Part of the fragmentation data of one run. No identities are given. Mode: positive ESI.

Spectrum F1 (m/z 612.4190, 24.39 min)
559.395:999 291.232:963 105.068:783 298.176:628 609.401:604 318.211:556 292.234:521 415.293:521 561.397:502 287.167:461 485.361:413 335.238:395 407.186:389 610.514:377 357.204:371 397.270:371 330.735:353 309.185:335 352.757:329 452.303:329 468.210:311 606.352:311 342.178:299 375.248:293 101.056:287 398.168:287 430.242:287 577.280:287 378.963:281 526.437:275 540.822:269 575.380:269 599.397:269 531.220:263 301.218:257 311.113:257

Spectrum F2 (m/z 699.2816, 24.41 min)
699.278:999 335.135:423 365.151:346 350.121:259 366.148:195 320.116:162 336.142:118 307.144:45 319.105:44 187.082:40 337.158:35 681.281:33 303.103:26 647.445:25 148.073:24 627.425:21 697.489:21 107.087:20 321.114:20 663.477:20 118.061:19 270.038:19 351.136:19 665.451:19 91.053:18 117.067:18 682.275:18 121.067:17 523.170:17

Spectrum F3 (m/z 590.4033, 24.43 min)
291.228:999 588.341:943 309.205:637 587.364:572 397.241:500 117.080:492 335.253:459 396.364:459 127.140:443 105.031:427 106.074:419 320.219:419 265.091:411 283.193:411 453.256:403 457.287:403 347.251:395 437.324:387 467.356:387 532.312:387 264.177:379 417.302:379 475.319:371 308.711:363 338.129:363 519.747:363 529.333:363 146.072:354 279.254:354 444.404:354 98.023:347 319.230:347 341.214:347 436.327:347 351.126:338 365.167:338

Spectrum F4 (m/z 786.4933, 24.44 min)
429.320:999 345.289:485 769.470:415 328.291:411 127.032:292 589.370:284 435.284:272 526.249:245 355.132:225 216.927:221 525.297:221 264.078:209 270.046:209 278.927:209 445.215:209 393.300:205 483.294:197 517.219:197 93.061:190 332.281:190 757.591:190 105.067:186 539.340:186 416.214:182 411.405:174 741.424:174 438.409:170 554.142:170 336.247:166 468.306:166 519.288:166 654.452:166 702.690:166 457.434:158 564.272:158 311.121:154

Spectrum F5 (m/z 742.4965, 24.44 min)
742.494:999 725.469:689 726.463:195 487.325:190 740.479:120 379.126:110 299.276:96 418.280:94 739.491:92 99.042:87 740.943:86 331.174:81 589.313:76 688.478:74 270.026:70 328.092:70 658.427:70 327.288:67 724.380:66 329.238:63 560.421:63 403.781:62 725.963:62 592.173:61 98.979:60 397.334:60 411.261:60 101.067:59 111.072:59 638.406:59 348.267:58 398.385:58 347.363:56 353.229:56 551.490:55 307.126:54

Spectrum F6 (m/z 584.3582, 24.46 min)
105.069:999 463.267:889 359.204:513 464.275:292 567.333:270 568.330:127 360.211:107 269.151:95 106.074:81 373.216:78 133.083:76 313.184:64 121.061:50 271.159:49 465.277:48 315.176:45 103.049:43

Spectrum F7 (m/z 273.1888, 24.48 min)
273.185:999 105.064:155 129.066:144 255.196:120 101.090:89 271.266:77 104.059:67 142.073:64 257.267:58 117.066:50 141.059:46 256.001:29 263.237:29 260.142:17 255.023:15 183.080:14

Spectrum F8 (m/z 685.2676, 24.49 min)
685.260:999 365.150:410 631.451:407 335.141:369 350.124:348 633.459:347 668.229:252 650.475:245 366.159:211 651.484:211 109.097:168 634.458:158 351.137:150 649.460:144 613.430:131 533.413:123 669.461:122 609.219:121 338.153:117 683.483:112 652.495:110 632.452:108 642.431:104 91.049:100 668.476:100 629.424:99 595.421:94 427.247:92 682.442:90 579.432:89 597.441:87 654.243:87 95.053:86 279.185:83 377.269:82 389.248:82

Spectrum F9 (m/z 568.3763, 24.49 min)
105.066:999 568.377:815 291.235:809 566.383:647 273.207:603 279.153:547 133.083:407 336.223:407 553.388:396 534.357:391 347.210:368 121.066:363 311.209:352 309.270:318 515.324:312 283.175:296 566.566:296 103.048:290 112.073:285 145.140:285 161.103:279 293.203:279 399.264:279 274.231:273 132.091:268 177.109:268 309.191:268 476.097:268 513.245:268 549.326:268 93.056:262 526.288:257 282.111:251 517.390:251 370.322:246 439.351:246

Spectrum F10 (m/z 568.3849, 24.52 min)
291.227:999 105.062:927 121.058:683 398.258:683 547.329:640 309.197:633 122.065:618 314.192:618 535.355:575 566.556:575 532.320:568 127.146:546 387.231:532 133.082:525 518.301:518 365.138:510 301.165:489 441.276:467 317.216:438 335.115:431 378.266:424 272.021:417 553.335:410 554.363:410 566.252:410 119.094:388 425.506:381 320.258:374 368.333:374 118.079:366 564.964:366 350.192:352 351.190:352 373.229:352 175.173:345 518.413:345

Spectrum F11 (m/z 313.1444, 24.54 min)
91.050:999 92.053:189 149.019:109 105.068:45 121.033:41

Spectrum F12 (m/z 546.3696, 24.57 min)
335.127:999 544.344:895 503.285:842 291.232:803 121.064:784 292.228:660 336.119:633 293.197:523 491.319:516 130.069:470 309.189:451 527.388:438 321.199:418 295.229:398 279.190:385 301.182:359 431.340:346 504.272:346 353.233:339 105.041:333 343.190:333 517.296:333 530.327:333 272.008:320 269.163:313 307.182:313 317.233:313 404.172:313 289.832:294 341.191:294 408.127:294 415.256:294 422.236:294 445.185:294 518.323:287 531.295:287

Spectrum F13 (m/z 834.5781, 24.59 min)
834.574:999 459.233:622 474.263:202 460.336:199 285.239:195 727.446:192 462.194:189 442.107:185 292.175:172 829.037:172 440.125:169 380.179:165 819.567:165 541.838:162 267.070:159 509.448:159 761.825:159 287.260:155 341.278:155 679.493:155 406.116:149 460.236:149 386.047:146 472.173:146 603.346:146 306.205:142 312.299:139 420.344:139 101.056:136 261.083:136 330.132:136 605.744:136 402.178:132 455.981:132 238.111:129 355.269:129

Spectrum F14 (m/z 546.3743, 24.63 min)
291.225:999 335.125:932 121.062:785 133.089:695 335.250:490 265.148:461 292.245:461 107.076:452 509.376:442 493.189:433 336.124:428 397.241:423 412.315:409 283.192:404 299.168:390 93.066:371 409.299:366 353.269:352 517.312:352 544.367:342 293.216:333 363.200:323 455.414:314 335.343:295 543.274:281 274.211:271 103.058:266 529.384:262 357.243:257 109.090:243 326.225:243 528.223:243 395.210:238 277.091:233 373.193:233 495.284:233

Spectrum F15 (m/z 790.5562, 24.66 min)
790.548:999 773.511:248 420.310:218 603.538:194 604.532:125 227.199:103 774.532:100 783.986:92 441.277:82 395.255:63 551.408:58 133.088:57 418.345:57 497.659:57 706.548:56 129.066:55 618.558:54 381.218:53 443.292:53 537.492:53 416.219:52 421.332:51 475.324:50 507.259:49 305.200:46 323.242:46 658.242:46 682.648:46 292.033:45 346.219:45 775.477:45 412.161:44 425.280:44 430.932:44 265.251:43 283.130:42

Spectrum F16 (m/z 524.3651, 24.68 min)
335.254:999 291.232:865 522.189:741 522.586:655 121.060:618 270.028:607 91.047:537 509.306:526 108.049:489 385.211:457 338.217:419 503.317:419 411.336:414 293.118:392 327.185:387 408.237:387 353.215:381 480.317:381 107.038:370 429.241:370 442.262:365 265.148:354 269.191:311 471.264:295 522.349:295 397.233:279 119.078:269 347.321:269 510.308:269 289.236:252 324.154:242 330.096:242 133.095:236 177.105:236 387.032:236 389.203:236

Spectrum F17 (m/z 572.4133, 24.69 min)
274.086:999 275.082:171 117.093:140 570.469:117 570.354:95 371.266:85 396.097:81 437.310:76 539.115:76 291.229:74 319.212:74 383.246:73 311.254:72 301.168:69 115.076:63 316.154:63 439.354:62 460.294:62 299.141:59 99.039:58 337.242:58 373.276:57 537.326:56 559.392:56 514.360:53 279.192:51 553.320:51 341.219:49 371.106:49 556.628:49 123.112:48 330.235:48 398.451:48 483.308:47 517.284:47 100.019:45

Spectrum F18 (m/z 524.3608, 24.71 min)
291.230:999 121.063:449 353.229:190 288.082:179 522.396:176 105.068:167 273.234:167 274.224:167 517.331:167 397.244:165 335.263:160 327.194:158 133.091:151 119.082:147 367.182:135 335.079:131 331.299:128 444.276:128 122.092:124 301.103:124 323.176:124 123.114:119 508.341:119 159.139:117 503.287:117 103.045:115 108.057:115 405.225:115 490.283:115 115.069:112 491.285:112 316.177:110 521.358:110 487.185:108 357.258:105 498.370:105

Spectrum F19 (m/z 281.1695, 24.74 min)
149.023:999 95.081:960 201.165:940 103.052:881 153.063:822 119.104:803 112.066:783 178.088:607 105.078:568 109.089:215 265.940:196 144.983:98

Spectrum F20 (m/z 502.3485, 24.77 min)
291.229:999 500.386:466 502.356:448 469.307:407 105.061:402 91.052:277 121.060:220 119.068:218 108.083:195 470.278:195 104.060:161 335.263:156 464.305:156 309.177:154 335.124:151 415.247:149 122.101:143 484.376:138 321.238:136 327.189:136 397.365:133 468.107:133 89.038:131 368.296:131 120.086:125 102.091:123 267.158:123 302.182:123 371.247:123 92.059:120 103.055:118 293.182:118 384.049:118 390.226:118 431.261:118 465.209:118

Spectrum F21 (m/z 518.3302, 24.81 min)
500.318:999 518.330:660 126.034:374 482.310:362 501.317:296 483.315:242 288.090:141 270.077:116 516.335:94 383.342:69 404.122:69 300.085:67 386.124:61 366.321:56 484.302:56 109.099:54 107.084:53 384.331:48 127.039:46 343.122:46 95.080:44 502.313:43 516.220:43 462.302:42

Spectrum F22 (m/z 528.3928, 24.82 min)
384.306:999 355.256:562 477.326:549 290.169:547 493.344:507 272.170:492 510.387:484 337.254:439 121.059:392 338.249:356 273.133:322 463.298:319 117.086:316 475.302:303 494.306:259 511.256:248 274.157:238 110.056:233 525.338:225 142.065:204 483.386:201 495.338:201 255.127:199 325.216:199 511.391:199 385.304:191 500.413:178 100.070:162 478.335:162 501.388:149 514.261:149 324.321:146 513.528:141 122.065:139 300.141:139 319.253:133

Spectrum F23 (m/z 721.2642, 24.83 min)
721.267:999 387.128:954 357.120:917 718.415:787 719.521:770 718.515:725 705.486:443 388.119:282 398.143:245 95.081:239 358.122:222 385.339:191 291.223:165 428.155:150 335.234:148 270.024:131 685.423:117 391.070:114 405.146:112 706.478:112 607.527:110 666.438:110 96.038:109 449.340:109 275.111:105 717.407:103 305.189:102 353.289:100 349.169:98 703.432:98 483.307:96 423.321:95 429.162:95 463.307:95 520.279:95 130.045:91

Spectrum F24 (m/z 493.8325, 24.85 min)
477.234:999 130.039:927 119.084:819 359.085:792 399.316:711 368.312:702 298.130:558 115.046:477 336.130:468 131.079:441 299.158:432 291.230:423 360.179:405 397.095:405 275.247:396 95.086:387 327.099:378 458.383:378 460.250:378 120.096:369 261.065:369 292.106:369 337.238:369 105.060:360 448.144:360 457.349:360 376.266:351 314.021:342 321.222:342 339.282:342 103.047:333 439.214:333 118.068:324 331.188:324 414.124:324 491.377:324

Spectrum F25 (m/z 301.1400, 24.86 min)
301.144:999 121.093:399 284.261:375 283.166:356 105.067:244 95.050:235 265.217:216 282.159:206 115.052:192 183.109:183 299.230:183 99.044:164 284.128:164 269.191:141 265.132:136 125.093:122 282.053:113 288.080:113

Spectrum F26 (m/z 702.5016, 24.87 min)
702.498:999 685.476:339 700.281:280 699.284:211 686.468:191 365.144:183 335.129:96 366.148:76 700.501:65 359.290:63 687.455:61 320.116:49 309.181:41 423.316:41 350.147:40 351.130:39 700.737:35 429.258:33 424.300:31 227.187:30 301.138:30 367.336:30 425.228:30 105.066:29 436.331:29 632.402:29 641.455:28 341.306:28 681.249:28 361.275:26 257.809:25 349.120:25 367.152:25 688.480:24 337.192:24 393.284:24

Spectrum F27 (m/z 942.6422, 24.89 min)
291.234:999 494.220:783 435.307:742 573.407:716 601.370:716 669.305:661 928.590:635 530.314:607 306.279:580 386.226:580 325.226:567 369.163:567 372.199:567 509.193:554 679.438:554 427.384:540 430.902:540 497.349:540 329.982:526 391.176:526 482.288:526 503.196:526 547.222:526 719.558:526 131.040:513 248.220:513 423.113:500 540.336:500 571.278:500 324.324:486 387.248:486 443.227:486 537.312:486 621.354:486 667.139:472 673.347:472

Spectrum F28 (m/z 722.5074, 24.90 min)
722.507:999 705.484:235 537.473:170 301.135:137 720.511:113 387.122:93 706.475:87 719.511:73 388.132:62 719.409:54 335.248:46 650.423:45 687.461:45 357.115:42 661.445:37 299.250:34 143.071:33 446.882:33 247.197:30 443.249:30 685.465:30 266.174:30 605.532:29 445.191:29 281.200:28 408.267:28 482.343:28 383.336:28 323.189:27 689.315:26 702.333:26 272.140:25 415.268:25 707.367:25 273.201:25 371.307:25

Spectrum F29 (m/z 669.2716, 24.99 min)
335.139:999 669.269:948 336.137:237 320.113:236 651.250:85 393.286:75 307.137:56 652.249:54 321.120:51 301.133:44 598.477:44 317.116:43 393.191:41

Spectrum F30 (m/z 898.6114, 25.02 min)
343.120:999 385.153:917 466.280:876 386.252:794 351.217:780 292.224:712 628.315:684 542.160:671 705.367:657 484.193:616 579.193:616 844.291:616 89.052:602 883.693:602 623.271:588 651.526:588 487.338:575 560.269:575 395.284:534 454.193:534 131.064:520 622.271:520 843.897:520 500.251:506 547.381:506 164.148:493 273.179:493 364.126:493 364.208:493 521.240:493 367.930:479 414.332:479 551.239:479 585.202:479 688.442:479 691.510:479

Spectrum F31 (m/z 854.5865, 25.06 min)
854.575:999 838.560:993 837.544:261 291.233:248 839.578:233 600.395:230 301.139:217 517.200:177 155.090:171 299.710:171 299.101:168 321.158:164 556.400:161 570.274:158 265.168:152 409.175:152 795.397:149 451.321:143 706.344:143 538.336:140 496.326:136 697.442:136 343.130:133 377.262:133 721.237:133 840.549:133 297.202:130 607.546:130 673.435:130 725.793:130 340.293:127 619.224:127 383.214:124 494.308:124 577.426:124 119.085:121

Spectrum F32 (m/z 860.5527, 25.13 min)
313.254:999 301.139:959 437.298:789 343.134:749 386.145:749 388.173:736 432.284:697 727.471:697 420.321:631 438.262:605 827.404:605 125.084:579 827.585:579 329.300:565 563.501:552 279.062:539 421.723:539 608.121:539 306.105:526 406.140:526 828.181:513 828.386:513 272.140:500 338.086:500 527.311:500 357.153:486 396.352:486 439.261:486 488.180:486 545.217:486 105.064:473 326.030:473 363.218:473 516.313:473 845.651:473 277.134:460

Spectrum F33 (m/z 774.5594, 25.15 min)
101.055:999 301.136:349 758.515:286 757.542:282 335.189:212 391.258:204 253.181:201 491.127:189 647.463:189 383.199:186 444.423:178 743.462:178 759.573:175 500.359:160 293.212:156 426.148:156 459.276:152 436.863:149 612.260:149 708.436:149 747.213:149 749.321:149 584.417:145 356.064:141 423.295:141 324.714:137 327.190:137 333.227:137 508.366:137 517.216:137 623.931:137 293.090:134 422.046:134 554.132:134 577.492:134 645.942:134

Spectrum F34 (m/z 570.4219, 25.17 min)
279.156:999 149.023:954 553.385:558 301.143:469 570.418:311 554.388:156 133.081:131 359.283:123 568.413:104 555.402:104 315.233:80 365.148:76 293.194:67 273.191:53 109.110:50 567.471:50 371.226:46 265.182:45 343.116:43 121.027:42 294.236:41

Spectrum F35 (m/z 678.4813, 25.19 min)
678.475:999 661.447:601 537.477:225 662.464:150 538.487:127 291.228:108 663.448:102 121.060:82 675.473:69 676.462:54 279.168:48 401.255:44 335.250:41 401.142:40 535.309:40 539.491:40 432.284:35 664.436:34 661.647:32 495.323:28 317.221:28 450.489:28 359.134:27 511.370:27 661.256:27 423.322:25 404.282:25 301.139:24

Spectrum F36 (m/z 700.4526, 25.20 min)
335.137:999 365.148:685 359.312:470 341.302:270 320.113:264 336.141:189 350.127:183 366.153:134 360.317:101 307.138:76 321.120:64 337.144:59 423.304:59 319.104:58 342.309:51

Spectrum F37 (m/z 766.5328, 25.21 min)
766.530:999 749.503:189 750.507:113 335.248:39 751.505:22 441.264:18 353.226:16 133.082:16 309.198:14 121.061:12 301.139:12 336.255:12 291.231:12 107.086:11 623.371:10 764.539:9 119.039:9 485.340:8 318.237:8 380.281:8 722.273:8

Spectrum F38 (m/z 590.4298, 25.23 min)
573.393:999 574.398:276 447.269:245 315.226:234 292.233:178 588.286:139 575.396:117 448.262:112 587.505:93 570.416:80 289.261:77 517.419:76 529.364:76 311.222:74 455.302:73 319.212:70 335.267:70 298.242:69 279.243:65 302.154:64 588.475:64 587.178:62 351.212:61 299.218:60 441.307:60 297.183:56 317.141:56 345.123:56 137.029:54 412.136:54 263.203:52 274.230:52 307.216:52 381.331:52 131.067:51 151.117:51

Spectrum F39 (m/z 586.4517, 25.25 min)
584.491:999 301.134:177 570.418:175 569.418:169 415.242:136 584.299:134 573.385:102 568.391:96 567.478:89 515.416:87 533.424:83 583.292:79 291.217:78 371.217:68 395.309:63 302.134:62 348.178:58 447.261:58 411.362:57 335.264:56 327.195:55 330.142:53 397.289:53 309.198:50 287.256:48 328.134:48 531.358:47 290.121:42 342.171:42 416.273:41

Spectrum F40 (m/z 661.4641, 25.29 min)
659.466:999 607.523:954 133.087:889 301.138:681 397.246:460 518.340:454 481.443:441 407.258:409 658.428:402 316.212:389 378.239:389 427.331:389 644.448:370 383.247:363 643.243:363 297.191:357 137.132:350 477.396:350 619.295:350 640.465:350 387.110:344 414.164:344 123.075:324 298.171:318 300.126:311 380.236:311 151.127:305 252.931:305 312.195:305 336.125:305 652.412:305 116.066:299 313.738:299 161.114:292 325.259:292 369.031:292

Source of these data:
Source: Bacteria (unidentified marine isolate)
MS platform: micrOTOF-Q II
Medium: A1 liquid medium
Insecticidal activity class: C
Extract: ethyl acetate
Method: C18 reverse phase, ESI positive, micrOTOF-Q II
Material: bacterial culture extract
Study: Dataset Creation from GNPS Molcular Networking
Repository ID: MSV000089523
